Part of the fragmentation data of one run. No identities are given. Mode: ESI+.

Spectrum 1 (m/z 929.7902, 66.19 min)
- 911.7975   100
- 603.6388   90
- 871.7723   88
- 647.6407   74
- 884.9120   57
- 897.8424   43
- 604.6143   35
- 869.8641   34
- 645.5576   33
- 912.8325   29
- 631.4788   28
- 601.5523   25
- 602.6288   22
- 894.7523   22
- 630.5648   21
- 673.8004   19
- 893.7441   17
- 883.8873   15
- 589.6711   14
- 309.2203   14
- 629.5094   14
- 353.2548   13
- 799.6692   13
- 615.5151   12
- 616.5859   11
- 337.1835   11
- 870.7809   11
- 349.3675   10
- 701.7290   10
- 808.9760   10
- 613.5541   10
- 643.5765   9
- 225.1393   8
- 628.6232   8
- 866.8058   8
- 576.0706   8

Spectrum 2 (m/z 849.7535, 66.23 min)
- 593.5226   100
- 790.6763   59
- 551.5245   22
- 575.6036   20
- 552.4695   15
- 831.7705   13
- 576.5859   12
- 592.8640   7
- 577.6183   6
- 832.7388   6
- 578.5283   6
- 786.7446   5
- 814.8735   5
- 666.7145   4
- 791.6595   4

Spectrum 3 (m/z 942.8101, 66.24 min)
- 615.5119   100
- 897.7803   60
- 617.5385   52
- 601.5204   38
- 879.8192   13
- 897.0889   9
- 577.4841   8
- 924.8744   7
- 599.5438   5
- 619.6309   5
- 603.6531   5
- 925.8448   4

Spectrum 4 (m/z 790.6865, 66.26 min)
- 773.6648   100
- 183.9700   29
- 601.5262   25
- 605.5477   24
- 492.4055   23
- 493.4051   22
- 491.3884   18
- 603.5382   15
- 600.5560   14
- 490.4082   14
- 772.7495   14
- 755.6831   11
- 602.5118   9
- 494.4149   7
- 519.4430   5
- 495.4189   4
- 599.6255   4

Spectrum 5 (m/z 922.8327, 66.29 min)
- 859.7864   100
- 577.5358   48
- 603.5439   45
- 576.5359   41
- 602.5573   36
- 605.5728   23
- 579.5399   22
- 578.5394   21
- 604.5739   21
- 640.5203   18
- 575.5579   13
- 904.8630   13
- 858.8672   11
- 601.5538   10
- 639.4841   10
- 841.8052   9
- 641.5355   8
- 837.7175   6
- 638.5031   5

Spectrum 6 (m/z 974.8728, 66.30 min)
- 857.8214   100
- 601.5048   69
- 956.8447   45
- 575.5684   45
- 577.5679   32
- 911.8641   24
- 603.5826   24
- 914.5944   10
- 530.5961   8
- 839.8103   7
- 838.8104   7
- 576.6329   6
- 898.7511   6
- 957.9714   5
- 628.6320   5
- 619.4260   5
- 875.7549   5
- 942.8401   5
- 675.5582   5
- 883.8567   5
- 593.4984   4
- 264.2459   4
- 692.5377   4
- 881.9728   4

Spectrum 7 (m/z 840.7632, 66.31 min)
- 527.5120   100
- 780.6714   83
- 840.7731   80
- 528.5020   54
- 781.6293   41
- 509.4896   40
- 655.5754   36
- 822.7744   28
- 313.2087   28
- 583.4889   27
- 821.7605   27
- 584.5015   23
- 510.4905   17
- 501.4872   16
- 577.6062   14
- 823.7085   13
- 779.7251   10
- 545.5261   9
- 566.5732   8
- 502.4638   8
- 793.6724   7
- 529.4795   7
- 567.5651   7
- 499.4966   7
- 585.4995   7
- 565.4851   6
- 314.3284   6
- 557.5990   6
- 784.8042   5
- 183.9781   5
- 783.7079   5
- 599.5990   5
- 500.4440   5
- 699.7008   5
- 601.5359   5
- 546.5226   4

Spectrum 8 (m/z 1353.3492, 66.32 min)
- 875.7311   100
- 1213.1271   55
- 1100.5653   20

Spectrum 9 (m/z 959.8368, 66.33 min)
- 959.8298   100
- 896.8845   48
- 914.8336   35
- 941.8569   30
- 921.8705   29
- 923.8187   28
- 578.5762   12
- 899.8347   11
- 677.6297   9
- 703.6127   9
- 840.8611   7
- 658.5781   6
- 602.4758   6
- 637.6632   6
- 633.6305   6
- 913.9142   5
- 942.9785   5
- 915.8197   5
- 898.1758   5
- 603.5588   5
- 634.5742   4
- 679.4869   4
- 616.7006   4
- 617.5717   4
- 924.8342   4
- 613.6100   4
- 632.6366   4
- 604.7279   4
- 663.6261   4
- 927.7726   4
- 649.6172   4
- 618.5322   3
- 835.5903   3
- 619.5291   3
- 675.1696   3
- 605.7362   3

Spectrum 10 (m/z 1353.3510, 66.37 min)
- 355.2122   100
- 429.1167   68
- 341.1082   67
- 445.1466   63
- 446.2074   55
- 371.1912   48
- 430.0874   32
- 281.1120   24
- 1353.3650   22
- 356.1313   19
- 1335.3522   18
- 372.2012   15
- 325.0968   14
- 504.2631   11
- 282.0467   10
- 519.2289   9
- 1221.4645   9
- 909.4111   8
- 503.2205   7
- 342.1530   7
- 327.2642   7
- 1300.2341   7
- 784.7765   5
- 826.6475   5
- 417.0109   5
- 815.3693   5

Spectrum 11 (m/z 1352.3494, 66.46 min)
- 355.0716   100
- 445.0990   95
- 429.0788   81
- 341.0487   43
- 371.1153   36
- 503.1729   30
- 519.1611   25
- 325.0701   20
- 281.0323   13
- 1334.5312   9
- 415.1667   6
- 1069.3870   5
- 577.2537   5
- 673.5675   5
- 1190.0026   5
- 1191.1096   4

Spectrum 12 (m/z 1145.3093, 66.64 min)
- 237.0792   100
- 238.0798   22
- 239.0758   15
- 223.0639   6
- 311.0981   5

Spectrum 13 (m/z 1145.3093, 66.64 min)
- 236.9963   100
- 311.1796   34
- 238.1278   26
- 355.1251   21
- 429.1279   15
- 683.2366   15
- 239.0450   14
- 356.1086   14
- 385.1253   12
- 371.1777   11
- 313.1331   10
- 535.3193   10
- 447.1510   9
- 446.2172   9
- 266.9707   9
- 831.3419   9
- 445.2764   9
- 357.0485   9
- 533.2123   8
- 607.2012   8
- 373.1609   8
- 341.0315   8
- 609.2886   7
- 281.0610   7
- 461.1794   7
- 430.1578   7
- 312.0848   7
- 431.1725   7
- 343.0265   7
- 325.0482   7
- 757.0623   6
- 268.0144   6
- 608.2089   6
- 504.0395   6
- 459.1607   6
- 503.0310   5

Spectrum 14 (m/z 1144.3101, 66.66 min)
- 237.0090   100
- 238.0091   41
- 354.9771   38
- 311.1442   38
- 429.1090   28
- 341.0273   24
- 281.0750   24
- 356.0184   19
- 504.0772   17
- 682.2053   17
- 312.1047   16
- 608.2023   16
- 445.1087   16
- 385.0725   16
- 830.2195   14
- 607.1539   13
- 371.0169   13
- 756.2010   13
- 519.1863   12
- 1113.3772   12
- 503.1007   12
- 430.1448   12
- 459.1460   11
- 460.1327   10
- 371.9739   10
- 446.2873   10
- 533.2104   10
- 267.0230   9
- 1112.4884   8
- 681.1410   8
- 755.3361   8
- 250.9209   7
- 341.9721   7
- 829.3066   6
- 1128.0631   6
- 386.3315   6

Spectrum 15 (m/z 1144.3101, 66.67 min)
- 237.0374   100
- 311.0848   33
- 355.0720   33
- 429.1127   28
- 371.1685   23
- 755.2535   17
- 445.1266   15
- 341.0416   15
- 459.1968   15
- 281.0237   15
- 385.2142   15
- 607.2270   14
- 681.3085   13
- 503.1224   12
- 533.1951   12
- 267.0410   10
- 829.2596   9
- 519.1289   8
- 1112.3727   6
- 1111.3765   5

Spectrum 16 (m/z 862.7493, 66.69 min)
- 589.4922   100
- 845.7317   74
- 575.5479   72
- 827.7301   42
- 549.5256   26
- 551.5202   22
- 591.5223   20
- 563.4560   19
- 603.5474   19
- 577.5184   15
- 617.5277   10
- 844.7990   10
- 571.4872   6
- 547.5459   6
- 605.6321   5
- 561.5734   5
- 573.5308   5
- 565.5155   4

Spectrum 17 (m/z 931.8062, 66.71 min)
- 895.8712   100
- 871.6255   94
- 633.5402   51
- 603.6343   42
- 914.8365   40
- 632.6045   36
- 914.0460   35
- 886.9182   31
- 602.6073   31
- 913.4197   31
- 604.5874   30
- 605.6260   29
- 630.6154   18
- 675.6235   17
- 631.4994   17
- 575.6504   17
- 647.8246   17
- 618.4803   16
- 896.7601   14
- 578.6857   13
- 634.6005   12
- 588.5265   11
- 649.7228   11
- 577.7202   11
- 616.5728   11
- 870.4873   10
- 606.6334   10
- 617.7335   10
- 504.2867   10
- 621.5808   10
- 589.6459   9
- 615.6177   9
- 590.7059   9
- 674.6711   8
- 339.2794   8
- 843.8450   8

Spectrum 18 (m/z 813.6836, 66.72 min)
- 184.0586   100
- 795.7607   27
- 628.6178   11
- 468.4597   8
- 467.4433   8
- 753.5551   4
- 796.7319   4
- 501.4787   4

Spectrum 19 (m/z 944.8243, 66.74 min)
- 617.5181   100
- 601.5177   48
- 899.8199   48
- 619.5383   40
- 944.8170   31
- 603.5222   23
- 881.7780   17
- 616.5476   15
- 898.9927   7
- 615.4966   6
- 926.7599   6
- 618.4711   4

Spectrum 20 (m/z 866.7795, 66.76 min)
- 593.5314   100
- 592.5201   72
- 849.7749   36
- 591.5262   21
- 566.5007   20
- 579.5654   19
- 567.5909   17
- 577.5880   15
- 848.9014   14
- 578.6290   13
- 551.6248   10
- 565.5077   9
- 621.5355   8
- 594.5479   7
- 528.5304   6
- 552.6241   6
- 620.5786   6
- 550.5720   5
- 549.5230   5
- 553.5580   5
- 595.5115   5
- 831.7686   5

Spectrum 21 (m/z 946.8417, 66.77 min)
- 100.1124   100
- 601.5245   19
- 603.5334   12
- 664.4966   6
- 542.0932   6
- 184.0734   6
- 941.7571   6
- 608.1041   6
- 569.2084   5
- 874.6586   5
- 181.7837   5
- 263.2330   5
- 600.6759   5
- 779.4315   5
- 340.3689   5
- 224.8316   5
- 758.3349   5
- 580.5943   4
- 257.9889   4
- 374.0896   4

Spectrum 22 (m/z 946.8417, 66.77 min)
- 883.8385   100
- 601.5811   55
- 603.5822   30
- 928.9720   15
- 619.6843   8
- 865.9026   8
- 599.6345   6

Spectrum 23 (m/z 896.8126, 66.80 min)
- 615.5377   100
- 641.5686   86
- 613.5178   54
- 639.5588   48
- 640.5233   46
- 577.5518   42
- 614.5389   35
- 625.5693   34
- 321.2421   28
- 578.5732   28
- 579.5815   26
- 599.5485   22
- 319.2111   20
- 551.5382   19
- 833.8900   14
- 576.6028   13
- 642.5367   10
- 597.5383   8
- 878.9031   8
- 616.6096   7
- 575.5742   5
- 550.5863   5
- 322.3089   5
- 598.6151   5
- 603.6536   5
- 320.2308   4
- 552.5970   4
- 293.2254   4

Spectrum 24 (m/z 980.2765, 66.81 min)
- 359.0289   100
- 299.0620   94
- 355.0702   94
- 221.0844   89
- 149.0450   86
- 281.0514   84
- 341.0185   67
- 225.0431   61
- 415.0367   45
- 239.0951   37
- 285.0102   35
- 429.0885   21
- 344.9770   18
- 167.0556   17
- 400.9843   14
- 418.9940   10
- 207.0325   7
- 475.0023   7
- 326.9655   7
- 266.9997   7
- 295.1040   7
- 147.0656   7

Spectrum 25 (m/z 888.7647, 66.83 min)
- 871.6530   100
- 615.5286   88
- 853.7737   57
- 575.5363   43
- 589.5175   31
- 577.5558   31
- 591.5085   19
- 601.5289   19
- 617.5256   11
- 587.4454   6
- 745.6522   5
- 603.5884   4

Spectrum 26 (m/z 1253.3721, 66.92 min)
- 1204.3613   100
- 1203.4197   11

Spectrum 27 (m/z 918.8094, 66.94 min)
- 617.6190   100
- 591.5534   53
- 619.5387   43
- 577.6409   30
- 873.7698   28
- 901.9403   24
- 618.5148   22
- 603.5687   19
- 575.6542   14
- 589.6247   7
- 620.5779   6
- 605.6523   6
- 621.6777   6
- 593.5304   6
- 604.5927   5
- 883.8781   4
- 900.8948   4

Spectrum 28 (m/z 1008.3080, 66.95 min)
- 990.7351   100
- 952.1105   87
- 676.5974   73
- 728.3911   70
- 951.0261   68
- 297.1676   67
- 1000.9525   64
- 639.3587   49
- 918.5002   47
- 899.8534   44
- 659.5618   41
- 503.0875   37
- 281.8941   36
- 401.3461   34
- 248.8719   32
- 781.5500   32
- 948.1852   31
- 725.6360   29
- 612.9224   29
- 578.3281   24
- 922.5485   18
- 768.5930   18
- 834.1368   9

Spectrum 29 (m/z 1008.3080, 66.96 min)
- 990.0354   100
- 991.2035   60
- 503.2259   50
- 606.3542   29
- 977.0063   29
- 628.6625   28
- 429.2845   27
- 920.0469   25
- 281.1847   24
- 950.8744   21
- 728.3818   19
- 820.6295   19
- 948.6437   19
- 857.8611   18
- 963.3700   18
- 909.0435   18
- 897.6261   16
- 765.9408   16
- 992.1025   16
- 601.5260   15
- 973.1309   15
- 646.5552   14
- 641.4612   14
- 513.3796   14
- 850.9319   13
- 629.5227   12
- 249.2621   11
- 371.4149   11
- 355.0452   11
- 865.0444   11
- 545.6889   10
- 962.3433   10
- 751.1123   9
- 973.7865   9
- 870.2864   9
- 340.9053   8

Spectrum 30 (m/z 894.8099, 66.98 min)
- 639.4723   100
- 577.6650   95
- 894.8009   83
- 621.5839   49
- 613.5372   44
- 579.6475   41
- 319.2220   31
- 877.8533   30
- 859.8715   29
- 578.5746   27
- 620.6775   27
- 593.6249   25
- 575.6215   22
- 595.5916   19
- 876.9049   16
- 594.6033   15
- 592.6987   14
- 321.2243   13
- 619.7621   12
- 549.6346   10
- 605.6567   9
- 615.5511   9
- 641.6021   9
- 831.9094   8
- 551.6392   8
- 597.6276   8
- 603.5573   7
- 612.7058   7
- 611.8604   6
- 565.6244   6
- 580.6304   5
- 591.6942   5
- 625.4976   5
- 604.5552   4
- 599.5076   4
- 607.6244   4

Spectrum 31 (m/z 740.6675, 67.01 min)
- 579.5320   100
- 467.3891   84
- 466.3841   71
- 578.5470   43
- 440.3912   39
- 551.5146   36
- 441.3878   33
- 465.4228   27
- 723.6748   26
- 550.5085   18
- 439.3814   18
- 469.4438   13
- 468.4157   12
- 495.4026   11
- 577.5395   9
- 494.4516   9
- 607.6100   7
- 438.3772   5
- 549.5741   4

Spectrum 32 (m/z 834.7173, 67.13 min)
- 575.5449   100
- 549.5168   89
- 577.5323   41
- 603.5341   29
- 817.6528   12
- 561.4722   9
- 799.6991   5

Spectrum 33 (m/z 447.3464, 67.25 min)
- 289.1076   100
- 141.0739   70
- 307.1714   31
- 85.0760   15
- 431.1408   6
- 149.0073   6

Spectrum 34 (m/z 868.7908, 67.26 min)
- 184.0732   100
- 274.2165   5

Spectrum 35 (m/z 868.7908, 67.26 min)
- 868.7948   100
- 851.7488   87
- 613.5044   24
- 577.5721   17
- 571.4620   16
- 850.6750   13
- 597.5098   12
- 183.9837   12
- 579.5328   12
- 612.5155   9
- 551.5333   9
- 578.5289   9
- 595.5215   9
- 575.5885   9
- 587.4683   8
- 573.5843   8
- 599.6068   8
- 833.8701   7
- 594.5873   7
- 569.5150   6
- 574.5506   6
- 615.5748   5
- 586.4910   5
- 530.5952   5
- 596.5449   5
- 528.5598   5
- 293.2303   5
- 546.4846   5
- 585.5714   5
- 572.5559   4
- 549.5221   4
- 641.5919   4
- 321.2084   4
- 547.5096   4

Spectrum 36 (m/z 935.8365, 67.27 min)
- 897.7548   100
- 899.7703   63
- 653.5077   49
- 335.2577   34
- 321.2405   32
- 916.9881   30
- 647.1212   29
- 281.6879   27
- 586.2418   27
- 607.1289   26
- 219.1769   25
- 265.7853   25
- 143.0947   25
- 630.6479   24
- 809.7219   23
- 99.9990   23
- 241.8204   22
- 98.9438   22

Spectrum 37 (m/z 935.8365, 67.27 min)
- 897.8547   100
- 917.9204   70
- 653.5984   47
- 899.8986   46
- 872.8340   40
- 655.6768   23
- 875.7592   19
- 634.5941   19
- 683.3236   18
- 900.8160   16
- 606.7137   15
- 597.5892   14
- 576.6000   14
- 633.6263   12
- 590.6768   12
- 919.1047   12
- 654.8478   12
- 592.7761   12
- 602.6838   12
- 651.7397   11
- 589.9471   11
- 625.5203   11
- 603.6355   11
- 679.6514   11
- 575.3889   11
- 604.6091   10
- 618.7238   10
- 627.6046   9
- 335.3246   9
- 837.7511   9
- 601.6505   8
- 620.6818   8
- 652.6618   8
- 605.6217   7
- 639.5760   7
- 872.0544   7

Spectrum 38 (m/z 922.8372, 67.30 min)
- 577.5505   100
- 603.5607   51
- 859.8016   24
- 575.5487   7
- 605.5681   7
- 579.5260   5

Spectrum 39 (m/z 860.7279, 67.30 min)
- 575.5566   100
- 604.5544   86
- 603.5679   84
- 578.5472   75
- 577.5631   40
- 601.5653   27
- 842.8148   22
- 843.7400   20
- 576.5805   12
- 825.7280   11
- 529.5242   8
- 530.5174   8
- 841.7980   7
- 313.2544   6
- 587.6315   5
- 606.6031   4

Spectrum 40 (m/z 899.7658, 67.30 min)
- 899.7684   100
- 643.5278   15
- 617.5116   10
- 323.2563   7
- 99.9744   6
- 599.5012   5
- 577.5196   4
- 615.4961   3
- 644.5320   3
- 616.5000   2
- 321.2407   2
- 339.2902   2
- 618.5162   2
- 642.5153   2
- 100.0859   1
- 621.5458   1
- 322.2440   1
- 265.2531   1
- 295.2250   1
- 600.5074   1
- 95.0859   1
- 99.8618   1
- 578.5226   1
- 595.5311   1
- 109.1015   1
- 324.2601   1

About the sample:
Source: Mus musculus
Instrument: LTQ Orbitrap Velos Pro
Method: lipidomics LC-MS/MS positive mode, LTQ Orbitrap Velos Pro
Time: 1 days
Material: lung
Study: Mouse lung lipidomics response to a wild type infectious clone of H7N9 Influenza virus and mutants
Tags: omics, lipidomics, H7N9
MassIVE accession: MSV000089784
